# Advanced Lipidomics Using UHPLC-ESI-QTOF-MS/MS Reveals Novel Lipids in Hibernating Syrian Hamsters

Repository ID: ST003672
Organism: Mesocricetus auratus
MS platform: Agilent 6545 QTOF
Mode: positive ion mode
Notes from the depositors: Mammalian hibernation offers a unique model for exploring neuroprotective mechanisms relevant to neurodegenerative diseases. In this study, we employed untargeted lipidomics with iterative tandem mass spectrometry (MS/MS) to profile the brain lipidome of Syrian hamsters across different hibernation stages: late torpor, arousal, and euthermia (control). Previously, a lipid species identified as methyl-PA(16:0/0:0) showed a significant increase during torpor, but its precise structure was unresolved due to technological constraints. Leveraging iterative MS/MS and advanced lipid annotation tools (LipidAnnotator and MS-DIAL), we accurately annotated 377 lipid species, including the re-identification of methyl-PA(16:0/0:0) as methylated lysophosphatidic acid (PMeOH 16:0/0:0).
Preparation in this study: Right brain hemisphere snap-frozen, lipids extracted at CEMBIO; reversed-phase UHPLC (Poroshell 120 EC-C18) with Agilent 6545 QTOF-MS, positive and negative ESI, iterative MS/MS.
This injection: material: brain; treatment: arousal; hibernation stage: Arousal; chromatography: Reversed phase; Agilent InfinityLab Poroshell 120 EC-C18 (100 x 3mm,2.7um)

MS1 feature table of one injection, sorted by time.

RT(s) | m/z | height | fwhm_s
435 | 437.352 | 3.8e3 | 16
435 | 881.601 | 3.7e3 | 7
435 | 945.617 | 3.5e3 | 4
435 | 1119.475 | 1.4e3 | 8
435 | 761.627 | 1.2e3 | 6
435 | 891.640 | 8.0e2 | 6
435 | 802.605 | 6.6e2 | 4
435 | 371.359 | 6.6e2 | 10
435 | 953.508 | 5.8e2 | 6
435 | 740.555 | 5.8e2 | 8
435 | 334.222 | 5.6e2 | 141
436 | 651.535 | 4.6e3 | 8
436 | 904.591 | 3.5e3 | 6
436 | 840.574 | 3.3e3 | 6
436 | 766.561 | 3.0e3 | 7
436 | 856.585 | 3.0e3 | 8
436 | 744.555 | 1.9e3 | 7
436 | 794.569 | 1.9e3 | 7
436 | 823.549 | 1.7e3 | 7
436 | 845.529 | 1.5e3 | 8
436 | 1013.530 | 1.4e3 | 8
436 | 973.515 | 1.3e3 | 8
436 | 867.512 | 8.3e2 | 6
436 | 564.429 | 7.8e2 | 13
436 | 386.381 | 6.5e2 | 31
436 | 263.081 | 5.7e2 | 12
436 | 790.585 | 5.2e2 | 47
437 | 793.496 | 3.1e3 | 9
437 | 672.538 | 2.2e3 | 10
437 | 749.532 | 2.1e3 | 8
437 | 620.469 | 1.2e3 | 7
437 | 268.998 | 1.1e3 | 76
437 | 740.523 | 1.1e3 | 8
437 | 875.499 | 9.6e2 | 10
437 | 981.444 | 9.6e2 | 8
437 | 186.994 | 7.9e2 | 19
437 | 835.484 | 6.7e2 | 8
437 | 718.536 | 6.5e2 | 6
437 | 469.425 | 5.6e2 | 8
437 | 798.570 | 5.6e2 | 6
437 | 878.603 | 5.3e2 | 6
437 | 324.228 | 5.2e2 | 11
438 | 190.942 | 3.2e3 | 72
438 | 383.330 | 3.1e3 | 7
438 | 381.315 | 2.0e3 | 9
438 | 686.555 | 1.2e3 | 11
438 | 382.318 | 8.7e2 | 7
438 | 716.554 | 8.3e2 | 23
438 | 548.503 | 7.9e2 | 16
438 | 803.570 | 7.8e2 | 9
438 | 228.983 | 6.3e2 | 46
438 | 410.435 | 6.3e2 | 45
438 | 184.073 | 5.6e2 | 44
438 | 515.410 | 5.5e2 | 9
438 | 292.960 | 5.4e2 | 7
439 | 728.520 | 2.2e3 | 8
439 | 385.346 | 1.3e3 | 7
440 | 742.583 | 2.6e3 | 7
440 | 544.457 | 2.1e3 | 19
440 | 724.571 | 1.5e3 | 8
440 | 800.635 | 1.5e3 | 10
440 | 653.547 | 1.3e3 | 10
440 | 590.598 | 9.2e2 | 31
440 | 822.571 | 5.9e2 | 8
441 | 813.547 | 1.5e3 | 9
441 | 771.570 | 6.2e2 | 14
442 | 396.308 | 2.2e3 | 18
442 | 840.621 | 1.2e3 | 14
442 | 1672.075 | 6.9e2 | 12
442 | 652.411 | 5.8e2 | 299
443 | 894.597 | 4.0e3 | 9
443 | 397.304 | 9.3e2 | 16
443 | 699.552 | 8.5e2 | 17
443 | 440.359 | 6.7e2 | 10
443 | 770.571 | 6.6e2 | 23
443 | 449.395 | 6.4e2 | 10
443 | 883.518 | 6.3e2 | 13
444 | 518.493 | 3.4e3 | 9
444 | 882.601 | 3.0e3 | 12
444 | 410.324 | 2.7e3 | 16
444 | 892.616 | 2.2e3 | 8
444 | 1090.436 | 1.4e3 | 19
444 | 666.603 | 1.1e3 | 22
444 | 178.126 | 9.1e2 | 26
444 | 425.336 | 6.7e2 | 17
444 | 896.479 | 6.2e2 | 30
444 | 465.388 | 6.0e2 | 19
444 | 723.513 | 5.9e2 | 20
444 | 252.124 | 5.3e2 | 32
445 | 758.625 | 3.6e3 | 7
445 | 700.570 | 1.6e3 | 9
445 | 682.556 | 1.5e3 | 8
445 | 944.479 | 8.4e2 | 17
445 | 665.446 | 8.1e2 | 9
445 | 411.319 | 7.7e2 | 18
445 | 421.361 | 7.6e2 | 83
445 | 624.501 | 5.6e2 | 7
445 | 1172.438 | 5.3e2 | 15
445 | 172.097 | 5.3e2 | 24
446 | 558.485 | 4.5e3 | 7
